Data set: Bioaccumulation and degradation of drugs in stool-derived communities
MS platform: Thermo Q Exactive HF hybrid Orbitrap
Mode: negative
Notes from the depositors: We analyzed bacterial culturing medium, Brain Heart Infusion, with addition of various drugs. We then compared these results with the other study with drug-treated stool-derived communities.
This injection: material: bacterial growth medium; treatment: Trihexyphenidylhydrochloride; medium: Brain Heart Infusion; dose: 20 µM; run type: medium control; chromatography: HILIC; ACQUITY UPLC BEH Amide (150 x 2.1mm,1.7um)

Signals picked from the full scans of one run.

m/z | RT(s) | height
302.162 | 132 | 5.9e5
209.833 | 132 | 4.8e5
256.822 | 132 | 4.0e5
412.173 | 132 | 3.7e5
486.203 | 132 | 3.7e5
333.130 | 132 | 3.2e5
192.033 | 132 | 2.9e5
382.193 | 132 | 2.4e5
473.254 | 132 | 2.4e5
262.072 | 132 | 2.1e5
148.043 | 132 | 2.0e5
396.172 | 132 | 1.9e5
353.147 | 132 | 1.8e5
411.261 | 132 | 1.7e5
558.320 | 132 | 1.6e5
256.119 | 132 | 1.5e6
402.119 | 132 | 1.5e6
350.185 | 132 | 1.5e6
302.151 | 132 | 1.2e6
188.015 | 132 | 1.1e6
227.049 | 132 | 9.6e5
380.196 | 132 | 7.0e5
545.283 | 132 | 6.5e5
92.927 | 132 | 5.8e5
338.139 | 132 | 5.8e5
360.133 | 132 | 5.4e5
602.331 | 132 | 4.6e5
292.096 | 132 | 4.4e5
426.236 | 132 | 4.1e5
228.088 | 132 | 4.1e5
352.182 | 132 | 4.0e5
98.798 | 132 | 4.0e5
290.104 | 132 | 4.0e5
162.845 | 132 | 3.7e5
301.069 | 132 | 3.4e5
132.867 | 132 | 3.4e5
221.903 | 132 | 3.3e5
98.800 | 132 | 3.3e5
491.214 | 132 | 3.2e5
315.156 | 132 | 3.0e5
